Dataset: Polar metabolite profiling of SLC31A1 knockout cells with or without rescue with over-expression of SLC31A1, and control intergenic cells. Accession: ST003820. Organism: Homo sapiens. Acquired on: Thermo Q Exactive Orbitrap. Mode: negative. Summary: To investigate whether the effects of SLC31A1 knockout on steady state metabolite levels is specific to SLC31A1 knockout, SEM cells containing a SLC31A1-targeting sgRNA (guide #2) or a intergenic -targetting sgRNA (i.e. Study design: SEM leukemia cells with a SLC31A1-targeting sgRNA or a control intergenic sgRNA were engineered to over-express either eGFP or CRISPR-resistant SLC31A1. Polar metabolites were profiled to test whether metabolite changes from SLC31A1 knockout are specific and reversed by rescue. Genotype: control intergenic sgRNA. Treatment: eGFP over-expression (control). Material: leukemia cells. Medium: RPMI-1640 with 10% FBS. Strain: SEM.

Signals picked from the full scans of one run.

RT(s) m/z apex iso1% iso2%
523 96.922 8.4e5 - -
523 188.025 8.4e5 - -
523 280.995 7.4e5 - -
523 219.051 6.4e5 - -
523 202.036 6.2e5 - -
523 198.017 6.0e5 - -
523 230.980 5.7e5 - -
523 257.925 4.7e5 - -
523 420.955 4.4e5 - -
523 320.067 4.2e5 - -
523 283.958 4.0e5 - -
523 392.943 3.9e5 - -
523 140.035 3.9e5 - -
523 266.804 3.9e5 - -
523 328.883 3.6e5 - -
523 294.010 3.4e5 - -
523 316.962 3.4e5 - -
523 236.004 3.0e5 - -
523 452.911 2.9e5 - -
523 238.994 2.8e5 - -
525 319.007 3.1e6 13 -
525 197.958 1.8e6 - -
525 314.905 1.6e6 - -
525 361.007 1.3e6 - -
525 336.899 1.3e6 32 -
525 194.906 1.2e6 - -
525 276.932 1.1e6 - -
525 311.912 1.0e6 - -
525 99.926 8.8e5 - -
525 329.923 6.9e5 - -
525 112.999 6.8e5 - -
525 134.046 6.0e5 - -
525 194.059 5.3e5 - -
525 282.033 5.2e5 - -
525 302.928 3.3e5 - -
526 283.030 1.8e6 - -
526 312.908 3.6e6 - -
526 258.921 1.7e6 - -
526 270.898 8.2e5 - -
526 204.051 7.4e5 - -
526 792.936 7.3e5 - -
526 180.859 5.8e5 - -
526 253.942 5.5e5 - -
526 352.875 5.2e5 - -
526 169.098 4.7e5 - -
526 370.869 4.6e5 - -
526 178.036 4.6e5 - -
526 202.029 4.2e5 - -
526 279.999 3.6e5 - -
526 356.878 3.2e5 - -
526 380.906 3.1e5 - -
526 396.865 2.9e5 - -
526 353.877 2.7e5 - -
526 286.003 2.6e5 - -
527 292.892 5.1e5 - -
527 275.935 3.1e5 - -
527 259.921 2.9e5 - -
528 288.909 3.5e6 - -
528 252.942 2.7e6 - -
528 364.991 2.4e6 27 9
528 362.994 1.9e6 16 -
528 251.004 1.8e6 - -
528 268.901 1.7e6 - -
528 364.889 1.4e6 17 49
528 234.931 1.2e6 21 41
528 318.010 8.0e5 - -
528 211.931 7.9e5 - -
528 346.879 7.7e5 - -
528 354.876 7.3e5 - -
528 304.068 6.7e5 - -
528 310.970 6.3e5 - -
528 251.945 6.1e5 - -
528 360.011 4.8e5 - -
528 351.877 4.7e5 - -
528 335.902 4.6e5 - -
528 171.041 4.5e5 - -
528 335.016 4.3e5 - -
528 114.020 4.1e5 - -
528 389.986 3.9e5 - -
528 242.961 3.7e5 - -
528 206.031 3.6e5 - -
528 290.906 3.4e5 - -
528 442.867 3.0e5 - -
529 233.924 9.6e5 - -
529 348.877 6.8e5 - -
529 293.997 4.8e5 - -
529 250.007 4.4e5 - -
529 172.958 3.3e6 - -
529 209.934 2.7e6 - -
529 143.010 1.7e6 - -
529 287.912 1.3e6 19 43
529 168.832 1.2e6 - -
529 263.041 1.0e6 - -
529 183.006 9.4e5 - -
529 310.902 8.3e5 21 24
529 321.003 7.4e5 - -
529 178.992 7.2e5 - -
529 199.954 6.8e5 - -
529 234.922 6.4e5 - -
529 99.020 5.3e5 - -
529 104.035 4.2e5 - -
529 350.875 3.7e5 - -
529 173.957 3.5e5 - -
529 450.948 3.4e5 - -
529 152.996 3.3e5 - -
529 371.975 3.2e5 - -
529 174.964 3.2e5 - -
529 264.073 2.9e5 - -
529 269.901 2.9e5 - -
530 372.971 1.4e6 7 -
530 275.054 3.9e5 - -
531 371.019 2.5e6 14 -
531 166.835 2.3e6 - -
531 294.994 1.9e6 - -
531 220.046 1.3e6 - -
531 130.062 9.8e5 - -
531 74.025 9.0e5 - -
531 146.046 7.6e5 - -
531 111.009 7.0e5 - -
531 390.982 6.8e5 - -
531 212.928 6.2e5 - -
531 72.943 6.2e5 - -
531 236.078 5.9e5 - -
531 254.078 4.8e5 - -
531 245.030 4.2e5 - -
531 207.051 3.9e5 - -
531 233.934 3.8e5 - -
531 607.134 3.8e5 - -
531 249.061 3.4e5 - -
531 412.073 3.4e5 - -
531 293.052 3.3e5 - -
531 226.036 3.3e5 - -
531 228.051 3.1e5 - -
532 439.149 2.1e6 20 -
532 288.120 3.0e5 - -
533 166.028 3.2e6 - -
533 379.069 2.6e6 17 -
533 293.176 2.6e6 13 -
533 391.033 2.1e6 15 -
533 342.960 1.9e6 - -
533 318.064 1.2e6 22 24
533 360.971 1.2e6 - -
533 254.939 1.2e6 - -
533 237.124 1.2e6 - -
533 234.062 1.1e6 - -
533 153.869 1.0e6 - -
533 168.024 1.0e6 - -
533 275.093 8.7e5 - -
533 162.070 8.5e5 - -
533 201.017 8.3e5 - -
533 201.041 7.4e5 - -
533 116.035 7.4e5 - -
533 329.029 7.2e5 - -
533 290.069 7.2e5 - -
533 262.074 7.0e5 - -
533 295.072 6.4e5 - -
533 313.062 6.2e5 - -
533 329.153 6.2e5 - -
533 220.993 6.0e5 - -
533 250.057 5.9e5 - -
533 350.031 5.2e5 - -
533 103.999 5.2e5 - -
533 390.037 5.0e5 - -
533 303.036 4.9e5 - -
533 162.077 4.6e5 - -
533 293.032 4.4e5 - -
533 168.836 4.1e5 - -
533 308.990 4.0e5 - -
533 359.974 3.7e5 - -
533 233.030 3.4e5 - -
533 248.041 3.4e5 - -
533 313.033 3.2e5 - -
533 323.062 3.1e5 - -
533 626.951 2.8e5 - -
534 264.983 3.4e6 - -
534 363.038 3.1e6 12 -
534 282.993 1.2e6 - -
534 586.993 1.1e6 24 -
534 263.987 8.5e5 - -
534 362.042 8.2e5 - -
534 394.944 7.9e5 - -
534 299.025 7.5e5 - -
534 246.062 4.8e5 - -
534 409.987 4.4e5 - -
534 283.023 4.2e5 - -
534 345.995 4.1e5 - -
534 274.057 3.7e5 - -
534 260.058 2.9e5 - -
534 352.029 2.8e5 - -
534 286.050 2.7e5 - -
534 115.004 3.7e6 - -
534 333.027 3.5e6 12 -
534 268.018 3.3e6 - -
534 106.996 3.0e6 - -
534 361.022 2.7e6 14 -
534 292.084 2.5e6 - -
534 346.992 2.1e6 - -
534 165.047 1.8e6 - -
534 291.017 1.8e6 - -
534 321.027 1.8e6 - -
534 303.016 1.7e6 - -
534 349.059 1.3e6 - -
534 350.041 1.2e6 - -
534 237.062 1.2e6 - -
534 173.009 1.2e6 - -
534 378.036 1.1e6 - -
534 218.067 1.1e6 - -
534 223.046 9.9e5 - -
534 222.062 9.4e5 - -
534 127.004 9.1e5 - -
534 165.030 9.0e5 - -
534 332.031 8.6e5 - -
534 379.978 8.5e5 - -
534 360.026 8.2e5 - -
534 306.064 8.0e5 - -
534 172.025 7.7e5 - -
534 288.053 7.7e5 - -
534 142.999 7.4e5 - -
534 383.047 7.1e5 - -
534 142.015 7.0e5 - -
534 305.051 6.9e5 - -
534 302.020 6.4e5 - -
534 378.073 6.2e5 - -
534 275.041 6.2e5 - -
534 184.986 6.2e5 - -
534 291.088 6.0e5 - -
534 187.006 5.8e5 - -
534 664.118 5.6e5 - -
534 235.026 5.6e5 - -
534 291.036 5.3e5 - -
534 138.890 5.2e5 - -
534 157.014 5.1e5 - -
534 247.046 5.1e5 - -
534 140.035 4.9e5 - -
534 139.023 4.5e5 - -
534 289.037 4.4e5 - -
534 216.992 4.4e5 - -
534 324.865 4.4e5 - -
534 366.073 4.3e5 - -
534 428.932 4.1e5 - -
534 339.039 3.8e5 - -
534 169.026 3.7e5 - -
534 281.997 3.5e5 - -
534 321.866 3.2e5 - -
534 259.027 3.0e5 - -
534 364.981 2.9e5 - -
534 422.005 2.8e5 - -
534 350.053 2.6e5 - -
535 323.043 2.6e6 9 -
535 367.069 1.7e6 19 -
535 352.093 1.3e6 - -
535 348.026 9.3e5 - -
535 371.046 8.2e5 - -
535 395.063 7.6e5 - -
535 331.012 6.9e5 - -
535 290.020 4.4e5 - -
535 316.013 3.7e5 - -
535 396.046 3.4e5 - -
535 431.087 3.1e5 - -
536 308.067 3.7e6 - -
536 212.002 3.4e6 - -
536 306.051 2.8e6 - -
536 72.993 2.6e6 - -
536 291.969 2.2e6 9 39
536 162.839 1.8e6 - -
536 279.053 1.7e6 14 14
536 264.041 1.7e6 - -
536 190.040 1.7e6 - -
536 341.036 1.4e6 11 -
536 325.059 1.3e6 22 52
536 279.016 1.3e6 - -
536 443.048 1.3e6 17 -
536 138.014 1.3e6 - -
536 383.064 1.2e6 - -
536 418.009 1.2e6 21 -
536 263.021 1.2e6 - -
536 233.011 9.9e5 - -
536 263.058 9.7e5 - -
536 323.025 9.7e5 - -
536 366.037 9.0e5 - -
536 322.046 8.8e5 - -
536 291.053 7.9e5 - -
536 196.025 7.1e5 - -
536 231.051 7.1e5 - -
536 127.999 7.0e5 - -
536 442.052 6.7e5 - -
536 261.006 6.5e5 - -
536 295.048 6.1e5 - -
536 277.943 5.9e5 - -
536 171.030 5.1e5 - -
536 278.020 3.9e5 - -
536 288.017 3.8e5 - -
536 233.047 3.8e5 - -
536 293.068 3.7e5 - -
536 457.028 3.6e5 - -
536 357.068 3.3e5 - -
536 382.992 3.1e5 - -
536 287.021 2.9e5 - -
536 439.017 2.9e5 - -
536 588.175 2.8e5 - -
536 343.052 2.6e5 - -
536 320.865 2.6e5 - -
537 355.058 9.6e5 28 -
537 399.095 2.9e5 - -
537 132.900 2.1e6 - -
537 137.892 1.7e6 - -
537 165.048 1.3e6 - -
537 84.009 1.3e6 - -
537 369.013 9.4e5 - -
537 359.047 8.9e5 - -
537 334.059 6.9e5 - -
537 418.112 4.9e5 - -
537 362.054 3.4e5 - -
537 211.001 3.3e5 - -
539 195.811 3.7e6 - -
539 368.088 3.6e6 - -
539 199.805 2.3e6 - -
539 274.038 1.4e6 - -
539 222.999 1.2e6 - -
539 197.022 7.6e5 - -
539 345.068 6.1e5 - -
539 96.977 5.9e5 - -
539 422.040 4.7e5 - -
539 201.802 4.3e5 - -
539 397.079 3.7e5 - -
539 224.996 3.7e5 - -
539 245.958 3.7e5 - -
540 331.088 1.0e6 - -
540 318.096 2.8e6 8 -
540 422.144 1.3e6 12 -
540 256.095 1.2e6 3 -
540 353.071 8.7e5 - -
540 373.045 7.7e5 - -
540 100.004 6.8e5 - -
540 299.880 6.0e5 - -
540 84.770 3.8e5 - -
540 349.039 3.5e5 - -
540 110.991 3.5e5 - -
540 112.015 2.9e5 - -
542 519.102 2.9e5 - -
542 92.048 8.1e5 - -
542 339.047 4.6e5 - -
542 338.099 4.1e5 - -
542 446.021 3.9e5 - -
542 125.900 3.9e5 - -
542 273.041 3.8e5 - -
542 168.984 3.6e5 - -
542 685.133 3.6e5 - -
542 663.151 3.2e5 19 -
544 88.040 3.5e6 - -
544 297.883 2.4e6 10 -
544 165.049 8.9e5 - -
544 187.022 7.0e5 - -
544 521.026 2.8e5 - -
545 123.902 1.2e6 - -
545 264.966 5.3e5 - -
545 184.955 4.0e5 - -
545 391.969 3.3e5 - -
546 381.085 8.8e5 - -
547 295.885 3.6e6 10 -
547 198.934 1.1e6 - -
547 366.085 9.4e5 - -
547 377.054 8.7e5 11 -
547 148.994 5.0e5 - -
547 472.064 3.3e5 - -
547 486.976 3.2e5 - -
547 303.016 2.9e5 - -
547 154.996 2.6e5 - -
548 346.992 1.5e6 12 8
548 355.918 6.4e5 14 -
548 345.995 3.9e5 - -
548 139.985 1.8e6 - -
548 136.040 7.1e5 - -
548 161.036 6.1e5 - -
548 197.977 3.5e5 - -
548 260.934 3.4e5 - -
548 113.024 3.1e5 - -
548 187.005 2.7e5 - -
550 625.950 5.0e5 32 22
550 192.051 7.1e5 - -
550 282.993 6.4e5 - -
550 125.900 4.0e5 - -
550 307.031 3.3e5 - -
550 359.975 3.3e5 - -
550 243.932 3.2e5 - -
551 360.971 1.1e6 16 -
551 278.981 3.6e5 - -
552 342.960 8.4e5 10 -
552 309.916 7.4e5 - -
552 264.983 6.7e5 - -
552 335.062 6.6e5 - -
552 349.059 4.2e5 - -
553 168.043 3.1e6 6 -
553 430.997 1.2e6 - -
553 235.046 7.3e5 - -
553 263.041 4.7e5 - -
553 331.051 3.6e5 - -
553 351.074 2.6e5 - -
555 346.056 1.8e6 12 9
555 727.045 6.1e5 32 -
